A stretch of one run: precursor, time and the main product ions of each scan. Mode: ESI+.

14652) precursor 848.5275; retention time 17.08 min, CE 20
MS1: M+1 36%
|m/z (Th)|Abund [%]|
|:---|:---|
|57.0711|19|
|85.0641|19|
|146.9798|59|
|161.1313|16|
|184.0710|64|
|575.4952|19|
|577.5196|19|
|597.4700|31|
|598.4882|24|
|599.4904|34|
|600.4657|16|
|722.4753|34|
|723.4882|22|
|775.4933|16|
|779.5845|17|
|780.5433|71|
|781.5457|56|
|782.5524|100|
|783.5515|17|
|846.5276|29|
|846.6227|77|
|848.5322|70|

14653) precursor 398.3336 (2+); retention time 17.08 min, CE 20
|m/z (Th)|Abund [%]|
|:---|:---|
|45.0331|16|
|46.0638|57|
|53.0368|20|
|55.0516|19|
|57.0698|9|
|61.0393|19|
|69.0676|32|
|90.0534|39|
|121.0602|32|
|184.0706|100|
|185.0659|22|
|203.0645|22|
|209.1151|61|
|262.2503|48|
|263.2516|19|
|264.2672|32|
|265.2683|20|
|318.1192|7|
|367.2799|32|
|400.3052|28|
|402.1496|7|
|542.5354|19|

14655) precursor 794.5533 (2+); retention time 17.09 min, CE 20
|m/z (Th)|Abund [%]|
|:---|:---|
|86.0949|8|
|144.0739|6|
|146.9793|33|
|184.0697|100|
|575.4988|7|
|577.5106|8|
|599.4932|8|
|621.4727|8|
|625.5123|7|
|626.5096|7|
|723.4838|6|
|780.5405|24|
|781.5466|19|
|782.5486|22|
|783.5594|23|
|796.5093|18|
|804.5441|19|
|805.5465|18|
|806.5538|9|
|808.5750|15|
|809.5735|21|
|810.5844|9|

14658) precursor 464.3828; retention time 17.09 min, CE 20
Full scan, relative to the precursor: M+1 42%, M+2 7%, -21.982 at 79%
|m/z (Th)|Abund [%]|
|:---|:---|
|40.0482|1|
|65.9569|1|
|71.0725|11|
|71.0843|6|
|128.0414|6|
|164.9993|1|
|167.0934|1|
|184.0722|4|
|188.9730|1|
|190.0895|1|
|193.8000|1|
|209.0305|9|
|225.0391|6|
|226.7941|1|
|245.1247|8|
|259.1242|1|
|286.9268|1|
|355.0673|4|
|356.0653|4|
|387.0728|11|
|420.0649|6|
|464.3816|100|

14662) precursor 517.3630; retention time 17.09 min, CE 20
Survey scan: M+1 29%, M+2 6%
|m/z (Th)|Abund [%]|
|:---|:---|
|67.0538|10|
|92.9352|2|
|152.1295|2|
|156.0959|8|
|210.0106|2|
|227.7774|2|
|319.8961|2|
|334.0401|2|
|354.2024|2|
|390.7433|2|
|405.1086|2|
|422.8690|2|
|491.5891|2|
|502.3694|6|
|517.3628|100|

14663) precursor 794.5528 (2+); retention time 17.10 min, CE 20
|m/z (Th)|Abund [%]|
|:---|:---|
|86.0951|18|
|146.9806|25|
|147.9831|8|
|162.9543|8|
|184.0705|100|
|597.4777|8|
|621.4799|11|
|626.5143|8|
|626.5763|13|
|745.4677|10|
|749.5051|8|
|780.5411|47|
|782.5536|37|
|783.5529|18|
|794.5629|9|
|796.5108|15|
|797.5206|11|
|804.5403|25|
|805.5402|12|
|808.5733|21|
|809.6389|8|
|810.5923|16|

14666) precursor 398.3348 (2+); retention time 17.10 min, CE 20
|m/z (Th)|Abund [%]|
|:---|:---|
|41.0381|28|
|43.0163|18|
|43.0535|71|
|45.0329|46|
|55.0564|23|
|57.0677|25|
|61.0394|52|
|71.0712|32|
|73.0282|59|
|124.9952|22|
|165.1087|23|
|184.0699|100|
|186.0744|20|
|262.2499|42|
|262.2918|16|
|264.2641|20|
|265.2708|29|
|318.0966|44|
|321.2108|13|
|400.3073|29|
|404.4505|12|
|420.2478|14|

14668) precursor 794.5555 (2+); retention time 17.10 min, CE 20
|m/z (Th)|Abund [%]|
|:---|:---|
|83.0837|14|
|146.9800|85|
|184.0705|100|
|597.4740|15|
|759.5642|16|
|780.5385|42|
|781.5446|23|
|781.6013|14|
|782.5549|46|
|783.5510|24|
|786.5952|13|
|794.5513|23|
|796.5124|30|
|796.5649|16|
|796.6127|16|
|797.5193|17|
|804.5396|43|
|805.5421|21|
|806.5497|17|
|808.5639|21|
|809.5706|38|
|810.5816|17|

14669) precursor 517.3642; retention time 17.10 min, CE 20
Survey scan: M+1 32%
|m/z (Th)|Abund [%]|
|:---|:---|
|68.0561|10|
|114.0387|2|
|142.9008|6|
|169.9294|2|
|233.1987|2|
|234.9563|3|
|251.1971|2|
|262.9153|2|
|265.2037|2|
|266.9625|2|
|273.8216|2|
|305.0773|2|
|322.1518|2|
|407.3267|10|
|435.8501|2|
|435.9945|2|
|444.5325|2|
|454.3520|2|
|517.3642|100|

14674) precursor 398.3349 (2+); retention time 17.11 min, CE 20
|m/z (Th)|Abund [%]|
|:---|:---|
|41.0391|25|
|43.0534|62|
|45.0331|45|
|55.0529|100|
|60.0795|33|
|71.0831|30|
|87.0965|33|
|124.9969|25|
|135.1117|30|
|147.0796|30|
|165.0885|43|
|184.0711|71|
|209.1138|24|
|260.2414|29|
|263.2520|30|
|264.2630|26|
|265.2728|40|
|266.0820|25|
|297.2733|42|
|318.1060|86|
|349.3386|28|
|400.3078|39|

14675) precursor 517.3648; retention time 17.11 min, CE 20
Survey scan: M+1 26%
|m/z (Th)|Abund [%]|
|:---|:---|
|116.0583|2|
|156.9043|2|
|184.0720|7|
|189.8599|2|
|205.8766|2|
|207.2500|2|
|208.9187|2|
|282.6935|2|
|316.8422|2|
|351.9874|2|
|386.6778|2|
|402.7242|9|
|435.3712|2|
|456.0421|2|
|456.3137|4|
|464.8647|2|
|505.3827|5|
|513.3752|2|
|514.7793|2|
|517.3630|100|

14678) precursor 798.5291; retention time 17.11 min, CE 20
|m/z (Th)|Abund [%]|
|:---|:---|
|98.9836|3|
|146.9796|7|
|147.9841|5|
|162.9525|5|
|184.0710|100|
|185.0750|9|
|194.9990|6|
|339.0311|4|
|577.5090|3|
|626.5149|4|
|750.5676|3|
|760.5756|6|
|767.4743|4|
|780.5410|5|
|781.5334|4|
|782.5588|6|
|783.5607|4|
|786.5995|3|
|796.5137|4|
|796.6061|3|
|798.5296|16|

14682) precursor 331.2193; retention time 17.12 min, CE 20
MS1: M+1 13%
|m/z (Th)|Abund [%]|
|:---|:---|
|84.9218|24|
|187.9416|24|
|192.7992|24|
|199.0999|100|
|217.8447|24|
|218.0559|24|
|240.2665|97|
|265.2601|24|
|267.0704|24|
|315.7073|24|
|328.8837|24|
|331.2146|76|

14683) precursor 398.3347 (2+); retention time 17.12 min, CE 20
|m/z (Th)|Abund [%]|
|:---|:---|
|41.0370|22|
|45.0325|23|
|45.4816|7|
|46.0654|15|
|61.0376|4|
|124.9986|24|
|150.0662|15|
|152.6387|4|
|170.1074|24|
|184.0700|100|
|186.0741|18|
|227.1228|12|
|262.2455|19|
|263.2506|34|
|264.2708|12|
|297.2777|18|
|310.3182|10|
|318.1022|14|
|338.1064|12|
|338.3375|13|
|400.2168|8|
|400.3054|9|

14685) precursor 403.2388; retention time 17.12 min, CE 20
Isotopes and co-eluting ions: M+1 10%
|m/z (Th)|Abund [%]|
|:---|:---|
|119.9063|7|
|125.0758|7|
|156.1767|7|
|173.2254|7|
|179.0827|29|
|184.7833|7|
|191.0831|43|
|264.2634|43|
|283.2637|41|
|322.1393|19|
|324.1515|30|
|350.9266|7|
|384.0538|14|
|384.8749|7|
|403.2379|100|

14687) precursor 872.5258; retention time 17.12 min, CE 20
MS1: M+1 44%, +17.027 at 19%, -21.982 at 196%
|m/z (Th)|Abund [%]|
|:---|:---|
|146.9794|90|
|146.9901|29|
|184.0693|76|
|185.0695|46|
|479.2896|27|
|479.3234|28|
|488.2313|28|
|597.5301|33|
|621.4748|65|
|623.4921|61|
|706.5256|36|
|706.7568|27|
|745.4619|37|
|758.7297|30|
|760.5674|33|
|761.5818|38|
|804.5432|100|
|805.5577|61|
|806.5421|43|
|856.4956|27|
|869.7004|31|
|870.5453|54|

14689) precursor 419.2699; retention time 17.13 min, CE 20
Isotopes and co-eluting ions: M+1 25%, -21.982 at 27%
|m/z (Th)|Abund [%]|
|:---|:---|
|48.9972|1|
|83.0837|7|
|108.9966|1|
|142.9350|7|
|142.9497|2|
|158.1945|1|
|169.0111|7|
|171.0564|4|
|176.8707|1|
|208.0838|5|
|217.9957|2|
|226.1153|1|
|237.0693|1|
|261.1465|5|
|273.7644|1|
|293.1333|6|
|371.7217|5|
|381.2328|1|
|395.4050|1|
|415.3782|1|
|419.2697|100|

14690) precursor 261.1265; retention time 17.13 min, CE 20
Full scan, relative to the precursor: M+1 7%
|m/z (Th)|Abund [%]|
|:---|:---|
|41.0367|12|
|67.0525|20|
|81.8818|4|
|94.8725|4|
|105.1424|4|
|105.9594|4|
|116.9150|4|
|130.0174|4|
|166.1335|12|
|215.1298|4|
|255.1999|4|
|261.1267|100|

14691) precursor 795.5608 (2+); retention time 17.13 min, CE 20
|m/z (Th)|Abund [%]|
|:---|:---|
|45.0346|6|
|111.1141|8|
|146.9800|39|
|184.0698|100|
|465.2296|7|
|599.4976|8|
|622.4905|7|
|625.5040|8|
|652.5902|6|
|723.4773|8|
|780.5389|20|
|781.5419|13|
|782.5558|28|
|783.5627|9|
|797.5168|9|
|804.5414|14|
|805.5443|13|
|806.5449|7|
|808.5670|13|
|809.5812|10|
|810.5948|10|
|832.5733|7|

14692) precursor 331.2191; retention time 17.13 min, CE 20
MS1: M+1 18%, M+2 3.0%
|m/z (Th)|Abund [%]|
|:---|:---|
|45.0324|100|
|58.0658|74|
|172.1989|15|
|284.1806|15|

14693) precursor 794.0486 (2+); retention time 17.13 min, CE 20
|m/z (Th)|Abund [%]|
|:---|:---|
|55.0543|12|
|86.0938|13|
|146.9794|79|
|184.0709|100|
|575.4980|11|
|577.5137|23|
|597.4708|11|
|780.5363|36|
|781.5355|18|
|781.6032|12|
|782.5536|42|
|783.5560|39|
|784.5690|12|
|796.5153|14|
|796.6140|12|
|797.5160|15|
|804.5413|58|
|805.5452|23|
|806.5568|16|
|808.5734|43|
|809.6175|12|
|810.5839|16|

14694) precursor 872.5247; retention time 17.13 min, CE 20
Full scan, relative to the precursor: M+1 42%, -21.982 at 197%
|m/z (Th)|Abund [%]|
|:---|:---|
|57.0320|40|
|146.9792|86|
|184.0717|58|
|226.9479|34|
|599.4926|48|
|599.5090|48|
|600.4858|54|
|621.4586|38|
|621.4787|38|
|622.4906|42|
|624.4949|36|
|690.5878|45|
|745.4655|39|
|745.4813|49|
|759.5551|39|
|760.5660|45|
|780.5484|36|
|782.5477|43|
|804.5430|85|
|809.5840|52|
|850.5401|51|
|872.5327|100|

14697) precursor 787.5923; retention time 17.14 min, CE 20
|m/z (Th)|Abund [%]|
|:---|:---|
|124.9979|5|
|184.0704|100|
|185.0740|8|
|787.5917|9|

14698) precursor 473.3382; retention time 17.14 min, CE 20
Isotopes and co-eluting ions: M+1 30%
|m/z (Th)|Abund [%]|
|:---|:---|
|42.9083|1|
|75.9489|1|
|119.0811|4|
|132.1154|1|
|135.0108|1|
|158.9582|4|
|206.0706|1|
|216.8968|5|
|219.9469|1|
|258.2364|3|
|327.1297|3|
|354.1092|1|
|359.1182|3|
|416.4326|2|
|445.3182|1|
|447.7661|1|
|473.3377|100|

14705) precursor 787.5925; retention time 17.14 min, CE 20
|m/z (Th)|Abund [%]|
|:---|:---|
|184.0706|100|
|185.0741|6|
|785.5773|3|
|787.5949|8|

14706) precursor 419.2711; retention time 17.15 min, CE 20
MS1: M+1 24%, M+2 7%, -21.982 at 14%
|m/z (Th)|Abund [%]|
|:---|:---|
|45.9715|1|
|69.0679|4|
|79.9028|1|
|133.9609|1|
|149.0227|3|
|153.0964|1|
|158.0623|4|
|176.1837|1|
|226.9455|3|
|282.2444|3|
|331.1680|1|
|335.1642|4|
|376.6557|1|
|419.2701|100|

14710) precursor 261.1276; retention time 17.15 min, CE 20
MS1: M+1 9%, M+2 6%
|m/z (Th)|Abund [%]|
|:---|:---|
|67.0551|40|
|81.9330|9|
|122.9615|9|
|127.0222|9|
|131.0661|9|
|157.8349|9|
|161.1320|35|
|192.1710|26|
|198.9050|9|
|207.0012|9|
|261.1301|100|

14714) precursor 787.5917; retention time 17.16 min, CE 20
|m/z (Th)|Abund [%]|
|:---|:---|
|124.9980|4|
|184.0709|100|
|185.0734|5|
|785.6411|4|
|787.5915|12|

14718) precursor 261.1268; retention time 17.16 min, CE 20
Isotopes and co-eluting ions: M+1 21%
|m/z (Th)|Abund [%]|
|:---|:---|
|43.9878|4|
|52.9121|4|
|65.9441|4|
|68.0461|4|
|89.0701|4|
|111.0375|4|
|153.1178|4|
|188.1032|8|
|220.1800|4|
|261.1255|100|

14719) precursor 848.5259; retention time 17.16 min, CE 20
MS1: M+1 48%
|m/z (Th)|Abund [%]|
|:---|:---|
|146.9794|37|
|162.9535|22|
|184.0712|64|
|185.0678|18|
|310.9032|20|
|424.0661|18|
|465.2339|17|
|576.4947|33|
|577.5104|16|
|597.4776|58|
|599.4814|18|
|600.4965|39|
|721.4705|28|
|757.5910|23|
|779.5881|17|
|780.5428|43|
|781.5406|35|
|782.5564|29|
|783.5724|23|
|784.5543|15|
|846.6273|39|
|848.5240|100|

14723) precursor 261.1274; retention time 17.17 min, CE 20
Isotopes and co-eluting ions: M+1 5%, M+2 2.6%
|m/z (Th)|Abund [%]|
|:---|:---|
|53.0376|24|
|67.0540|5|
|70.0811|5|
|115.0244|5|
|150.9420|27|
|194.2028|5|
|207.2365|5|
|212.8490|5|
|216.2378|5|
|261.1254|100|

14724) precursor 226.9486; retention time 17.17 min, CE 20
|m/z (Th)|Abund [%]|
|:---|:---|
|42.0652|18|
|46.0642|100|
|61.8909|18|
|77.1508|18|
|96.1135|18|
|115.0532|59|
|153.5947|18|
|155.9312|18|
|161.4212|18|
|171.1774|18|

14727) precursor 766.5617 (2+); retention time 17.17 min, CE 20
|m/z (Th)|Abund [%]|
|:---|:---|
|57.0676|26|
|146.9798|43|
|163.1428|19|
|184.0704|100|
|467.0326|15|
|530.5179|15|
|575.4882|21|
|577.5154|20|
|621.4517|18|
|623.2894|16|
|623.5091|16|
|707.4879|21|
|756.5380|18|
|758.5525|17|
|766.5582|70|
|769.5757|33|
|770.5565|18|
|779.5836|18|
|780.5416|50|
|782.5533|54|
|783.5508|16|
|784.5532|25|

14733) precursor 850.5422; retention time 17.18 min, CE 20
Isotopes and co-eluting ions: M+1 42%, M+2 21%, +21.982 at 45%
|m/z (Th)|Abund [%]|
|:---|:---|
|146.9790|78|
|184.0708|33|
|239.2309|14|
|575.4997|24|
|577.5084|39|
|578.5137|17|
|596.5355|14|
|597.4799|26|
|598.4760|20|
|598.5272|14|
|599.4910|39|
|600.4999|18|
|667.6138|14|
|721.4645|24|
|722.4681|14|
|723.4819|22|
|780.5363|16|
|781.5428|77|
|782.5552|100|
|783.5579|52|
|848.5270|39|
|850.5490|23|

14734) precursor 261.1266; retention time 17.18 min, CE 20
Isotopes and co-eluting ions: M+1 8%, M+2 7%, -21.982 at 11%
|m/z (Th)|Abund [%]|
|:---|:---|
|66.0386|5|
|99.0432|5|
|123.8414|5|
|131.9814|25|
|156.0078|5|
|172.1824|5|
|183.0100|5|
|205.9894|5|
|212.8903|5|
|226.1058|5|
|261.1268|100|

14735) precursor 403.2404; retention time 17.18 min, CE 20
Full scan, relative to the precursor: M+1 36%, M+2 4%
|m/z (Th)|Abund [%]|
|:---|:---|
|153.9728|6|
|162.0128|6|
|185.0719|24|
|250.2501|22|
|271.1491|15|
|283.2619|20|
|286.7139|6|
|354.6612|39|
|396.4652|6|
|403.2389|100|

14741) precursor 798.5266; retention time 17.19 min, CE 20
|m/z (Th)|Abund [%]|
|:---|:---|
|71.0699|3|
|146.9800|11|
|184.0706|100|
|185.0701|4|
|219.2042|3|
|598.4800|3|
|600.4927|4|
|739.4523|4|
|756.5388|5|
|760.5731|6|
|766.5667|4|
|781.5510|3|
|782.5389|4|
|783.5300|3|
|783.5582|11|
|796.5156|7|
|796.6002|5|
|796.9437|3|
|798.5269|20|

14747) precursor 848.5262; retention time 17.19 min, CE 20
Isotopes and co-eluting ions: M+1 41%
|m/z (Th)|Abund [%]|
|:---|:---|
|57.0701|15|
|124.9933|22|
|146.9798|100|
|184.0698|65|
|185.0737|19|
|577.5139|27|
|596.5264|20|
|597.4786|49|
|598.4788|26|
|599.5001|45|
|600.4963|25|
|621.4739|19|
|721.4718|18|
|723.4886|22|
|780.5411|73|
|782.5533|69|
|783.5552|18|
|789.4882|17|
|803.5396|16|
|827.0569|16|
|846.6267|65|
|848.5327|65|

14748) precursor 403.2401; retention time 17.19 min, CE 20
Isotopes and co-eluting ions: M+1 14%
|m/z (Th)|Abund [%]|
|:---|:---|
|67.0575|12|
|81.0689|13|
|86.0959|15|
|124.9967|9|
|154.0838|11|
|184.0696|18|
|199.8527|3|
|222.0956|5|
|222.7717|3|
|235.0920|8|
|271.1161|14|
|273.0788|13|
|302.0677|3|
|302.6800|3|
|310.8391|3|
|333.0699|3|
|358.1977|12|
|366.7651|3|
|395.2551|11|
|403.2397|100|

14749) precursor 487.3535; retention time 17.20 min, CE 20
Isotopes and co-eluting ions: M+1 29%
|m/z (Th)|Abund [%]|
|:---|:---|
|86.9617|3|
|96.9041|3|
|168.9841|3|
|170.0944|5|
|197.2372|3|
|239.9286|3|
|247.2033|16|
|253.8158|3|
|300.2512|3|
|322.7784|3|
|322.9591|3|
|343.1820|8|
|371.9607|3|
|377.9257|3|
|399.2397|3|
|424.3910|5|
|442.4023|5|
|478.7180|3|
|487.3529|100|

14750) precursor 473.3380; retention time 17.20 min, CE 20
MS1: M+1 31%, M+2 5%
|m/z (Th)|Abund [%]|
|:---|:---|
|115.0379|4|
|135.0087|14|
|167.0325|4|
|175.1093|16|
|182.1096|4|
|212.1479|4|
|263.9000|4|
|278.0243|15|
|300.0878|4|
|426.6687|4|
|473.3392|100|

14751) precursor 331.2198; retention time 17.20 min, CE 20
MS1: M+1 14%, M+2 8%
|m/z (Th)|Abund [%]|
|:---|:---|
|40.9443|13|
|146.9975|13|
|187.9934|13|
|203.9692|57|
|235.1228|13|
|284.8593|13|
|331.2246|100|

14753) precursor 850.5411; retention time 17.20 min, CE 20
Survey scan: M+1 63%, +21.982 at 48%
|m/z (Th)|Abund [%]|
|:---|:---|
|146.9797|100|
|181.0236|18|
|184.0745|18|
|465.3855|20|
|577.5204|37|
|597.4695|33|
|598.4816|17|
|599.4910|24|
|603.5246|14|
|665.5082|13|
|721.4669|22|
|723.4808|19|
|724.4835|18|
|753.5491|16|
|780.5395|73|
|781.5478|20|
|782.5553|40|
|783.5742|17|
|784.5695|13|
|848.5290|45|
|848.6330|20|
|850.5441|51|

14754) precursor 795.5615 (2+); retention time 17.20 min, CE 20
|m/z (Th)|Abund [%]|
|:---|:---|
|146.9793|42|
|184.0704|100|
|185.0736|9|
|526.3145|6|
|575.4974|9|
|576.4996|6|
|601.5032|6|
|621.4733|10|
|625.5051|9|
|728.5621|6|
|749.5663|7|
|759.5612|9|
|780.5400|19|
|782.5558|42|
|783.5640|10|
|795.5680|9|
|804.5420|16|
|805.5457|11|
|806.5586|9|
|808.5693|12|
|809.6058|8|
|810.5829|12|

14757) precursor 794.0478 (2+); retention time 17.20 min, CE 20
|m/z (Th)|Abund [%]|
|:---|:---|
|140.7968|12|
|146.9792|79|
|184.0711|100|
|239.2347|25|
|313.2675|16|
|577.5087|12|
|621.4811|15|
|758.5568|22|
|780.5421|42|
|781.5449|42|
|782.5507|67|
|783.5547|37|
|784.5650|15|
|796.5106|18|
|796.6037|17|
|804.5389|29|
|805.5426|21|
|806.5530|17|
|807.5579|15|
|808.5766|25|
|809.5665|16|
|809.6378|14|

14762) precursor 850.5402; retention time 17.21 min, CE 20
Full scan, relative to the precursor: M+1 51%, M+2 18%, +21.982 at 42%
|m/z (Th)|Abund [%]|
|:---|:---|
|141.1256|14|
|146.9802|100|
|184.0712|27|
|503.3261|9|
|575.4990|17|
|577.5121|15|
|597.4760|49|
|599.4926|29|
|600.4973|16|
|626.5081|9|
|656.6276|9|
|721.4554|8|
|724.4853|21|
|725.4769|12|
|755.5690|10|
|780.5427|22|
|781.5442|48|
|782.5532|28|
|783.5641|14|
|848.5284|33|
|848.6306|23|
|850.5457|36|

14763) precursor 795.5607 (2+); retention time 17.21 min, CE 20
|m/z (Th)|Abund [%]|
|:---|:---|
|57.0698|9|
|124.9975|7|
|146.9799|50|
|184.0710|100|
|599.4913|18|
|600.4974|8|
|603.5242|8|
|779.5896|7|
|780.5385|15|
|781.5440|18|
|782.5579|38|
|783.5566|16|
|798.5290|10|
|798.5858|10|
|804.5444|17|
|805.5486|12|
|808.5703|30|
|809.5730|7|
|810.5866|12|
|811.5938|7|
|811.6404|8|
|835.6520|11|

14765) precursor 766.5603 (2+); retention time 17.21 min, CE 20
|m/z (Th)|Abund [%]|
|:---|:---|
|44.0485|8|
|146.9812|15|
|147.9823|5|
|184.0705|100|
|282.2817|7|
|324.2884|6|
|405.2352|6|
|556.5357|7|
|571.5108|6|
|593.5336|6|
|598.4799|7|
|601.5053|5|
|625.5098|7|
|707.4937|6|
|753.5868|7|
|756.5346|12|
|758.5539|9|
|766.5657|27|
|768.5229|9|
|768.5797|15|
|776.5754|6|
|812.5978|6|

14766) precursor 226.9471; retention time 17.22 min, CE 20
|m/z (Th)|Abund [%]|
|:---|:---|
|45.0437|60|
|45.3672|20|
|53.7085|20|
|57.0712|100|
|70.4289|20|
|72.6006|20|
|79.9365|20|
|89.5127|20|
|91.6788|20|
|116.2515|20|
|125.8646|20|
|128.9282|20|
|129.7881|20|
|142.0547|20|
|172.9360|20|

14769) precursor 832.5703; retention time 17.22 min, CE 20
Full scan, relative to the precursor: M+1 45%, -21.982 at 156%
|m/z (Th)|Abund [%]|
|:---|:---|
|67.0538|8|
|107.0881|7|
|109.1002|7|
|129.0672|8|
|137.1320|6|
|146.9791|61|
|184.0701|20|
|464.2586|7|
|469.2637|8|
|628.5262|7|
|629.5380|7|
|648.4556|6|
|649.5076|80|
|650.5102|25|
|650.5734|13|
|651.5762|6|
|652.5922|20|
|653.5947|6|
|775.5127|8|
|776.5814|14|
|830.5493|12|
|832.5699|100|

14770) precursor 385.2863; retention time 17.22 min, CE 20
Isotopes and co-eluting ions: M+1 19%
|m/z (Th)|Abund [%]|
|:---|:---|
|86.0959|3|
|125.0024|2|
|143.1095|1|
|162.8461|1|
|183.8146|1|
|184.0712|6|
|185.0742|2|
|197.0783|1|
|262.2502|4|
|264.2650|2|
|283.7356|1|
|371.6697|1|
|380.3495|1|
|382.2155|1|
|383.6918|1|
|385.2880|100|

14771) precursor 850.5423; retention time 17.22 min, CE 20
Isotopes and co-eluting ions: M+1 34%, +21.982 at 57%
|m/z (Th)|Abund [%]|
|:---|:---|
|146.9790|38|
|184.0727|61|
|187.0781|21|
|419.2506|16|
|575.4982|28|
|597.4779|55|
|599.4904|45|
|600.4963|38|
|666.4980|17|
|666.5763|14|
|669.4713|14|
|722.4684|14|
|723.4784|41|
|724.4716|16|
|764.5804|13|
|780.5398|59|
|781.5361|25|
|782.5537|100|
|783.5599|39|
|832.9886|15|
|848.5343|29|
|850.5386|81|

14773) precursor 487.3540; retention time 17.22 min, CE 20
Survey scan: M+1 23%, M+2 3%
|m/z (Th)|Abund [%]|
|:---|:---|
|42.9907|2|
|45.9822|2|
|46.0644|12|
|50.9078|2|
|107.1112|2|
|136.9462|2|
|190.9378|2|
|196.8312|2|
|271.1499|7|
|315.1825|7|
|316.1829|11|
|321.8585|2|
|321.8811|2|
|341.3125|2|
|347.9591|2|
|356.3413|2|
|391.4209|2|
|418.0219|2|
|428.9606|2|
|429.2962|8|
|453.2007|10|
|487.3543|100|

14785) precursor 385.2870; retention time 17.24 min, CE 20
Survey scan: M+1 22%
|m/z (Th)|Abund [%]|
|:---|:---|
|45.0335|3|
|57.0677|2|
|67.0580|2|
|69.0718|1|
|83.0837|2|
|86.0945|2|
|184.0709|2|
|184.0815|2|
|201.9777|2|
|342.3644|1|
|385.2868|100|

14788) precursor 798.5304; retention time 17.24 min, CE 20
|m/z (Th)|Abund [%]|
|:---|:---|
|146.9792|10|
|162.9548|9|
|184.0699|100|
|185.0748|12|
|186.0805|4|
|205.1963|4|
|577.5068|4|
|652.5895|3|
|653.5958|4|
|685.5361|3|
|721.4777|4|
|738.4408|3|
|760.5745|3|
|782.5516|11|
|783.5560|7|
|784.5636|4|
|796.5129|9|
|796.5670|7|
|796.6000|5|
|798.5273|10|

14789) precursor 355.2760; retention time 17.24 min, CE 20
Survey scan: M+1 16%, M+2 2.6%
|m/z (Th)|Abund [%]|
|:---|:---|
|43.0405|13|
|59.9895|9|
|67.0531|12|
|107.1064|3|
|123.0431|30|
|123.1152|9|
|159.8316|3|
|179.1413|11|
|180.9956|3|
|184.0727|10|
|184.2197|3|
|197.8027|3|
|207.1317|11|
|263.2896|11|
|268.2656|10|
|277.0215|16|
|344.2165|3|
|351.0444|3|
|355.2749|100|

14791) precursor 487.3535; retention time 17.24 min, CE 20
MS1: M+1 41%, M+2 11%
|m/z (Th)|Abund [%]|
|:---|:---|
|45.0333|22|
|68.9724|3|
|73.0701|3|
|80.8907|3|
|119.1433|3|
|136.0444|14|
|148.9225|20|
|264.1145|3|
|319.2978|9|
|323.9768|3|
|393.1237|3|
|424.3836|8|
|462.8946|3|
|487.3503|100|

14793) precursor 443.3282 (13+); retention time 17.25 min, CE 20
|m/z (Th)|Abund [%]|
|:---|:---|
|43.0527|8|
|43.0638|7|
|46.0643|7|
|56.0485|6|
|57.0696|11|
|93.0359|7|
|93.0422|8|
|140.1414|6|
|158.1315|5|
|165.0906|6|
|176.1440|41|
|178.1439|4|
|197.0689|5|
|266.2802|8|
|299.1463|6|
|341.1906|5|
|365.0903|5|
|424.3905|90|
|425.3943|12|
|426.3923|10|
|427.3976|9|
|443.3276|100|

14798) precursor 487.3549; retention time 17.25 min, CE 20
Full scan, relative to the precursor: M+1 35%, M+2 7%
|m/z (Th)|Abund [%]|
|:---|:---|
|46.0643|21|
|71.0767|3|
|165.0195|3|
|187.0550|9|
|206.8610|3|
|220.9036|3|
|228.1571|3|
|232.9492|3|
|252.8552|3|
|271.8900|3|
|311.1823|14|
|325.3134|3|
|356.6974|3|
|370.7249|3|
|405.6719|3|
|425.3946|7|
|442.3994|5|
|445.2590|5|
|456.9689|3|
|473.7070|3|
|487.3527|100|

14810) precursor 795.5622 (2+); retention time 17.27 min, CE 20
|m/z (Th)|Abund [%]|
|:---|:---|
|146.9793|39|
|184.0700|100|
|577.5117|12|
|598.4841|7|
|599.4913|17|
|760.5780|6|
|780.5399|31|
|781.5418|17|
|782.5557|38|
|783.5612|18|
|797.5898|7|
|798.5202|11|
|804.5367|18|
|805.5355|12|
|806.5447|7|
|807.6215|8|
|808.5698|13|
|808.6243|7|
|809.5750|14|
|809.6465|9|
|810.5863|17|
|834.5781|7|

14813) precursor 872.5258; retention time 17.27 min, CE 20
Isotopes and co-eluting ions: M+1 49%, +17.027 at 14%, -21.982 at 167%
|m/z (Th)|Abund [%]|
|:---|:---|
|86.0949|39|
|146.9791|80|
|184.0711|100|
|214.1393|41|
|239.2327|33|
|313.2701|56|
|545.2685|28|
|577.5148|29|
|621.4695|35|
|621.5031|30|
|654.3330|46|
|745.4660|35|
|757.5448|33|
|758.3967|31|
|758.5559|58|
|759.5634|35|
|760.5702|33|
|761.5778|29|
|804.5426|57|
|805.5422|42|
|806.5536|42|
|872.5256|57|

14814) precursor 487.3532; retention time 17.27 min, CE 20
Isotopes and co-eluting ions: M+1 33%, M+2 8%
|m/z (Th)|Abund [%]|
|:---|:---|
|46.0387|18|
|46.0644|4|
|62.9809|8|
|79.9337|2|
|90.9774|11|
|91.9077|2|
|102.9396|2|
|131.9583|2|
|139.8696|2|
|141.9798|2|
|148.9231|7|
|178.0055|2|
|194.0101|2|
|194.1984|2|
|216.9217|7|
|225.0530|2|
|258.7524|2|
|272.1564|10|
|299.1574|2|
|315.7017|2|
|425.4000|4|
|487.3521|100|

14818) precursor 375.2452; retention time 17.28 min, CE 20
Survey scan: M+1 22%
|m/z (Th)|Abund [%]|
|:---|:---|
|40.9613|3|
|62.9810|3|
|91.0059|1|
|123.0413|2|
|124.1354|1|
|128.8765|1|
|132.0468|1|
|145.0072|1|
|165.8119|1|
|184.9885|1|
|199.9171|1|
|247.9407|1|
|282.7305|2|
|296.1237|4|
|348.0354|1|
|353.6871|3|
|361.9828|1|
|375.2454|100|

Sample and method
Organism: Homo sapiens
Acquired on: Bruker TIMS tof MS
Study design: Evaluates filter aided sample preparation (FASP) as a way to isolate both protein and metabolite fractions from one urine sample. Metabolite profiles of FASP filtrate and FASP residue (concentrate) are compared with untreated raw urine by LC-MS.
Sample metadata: extract: untreated raw urine; material: urine; sample source: Urine; factor: Metabolite peak Area; chromatography: Reversed phase; Bruker Intensity Solo 1.8 C18-2 (2.1 × 100 mm 1.8 μm 90 Å)
Data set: Evaluation of FASP protocol for a mass spectrometry based multiomics analysis of urine sample
Accession: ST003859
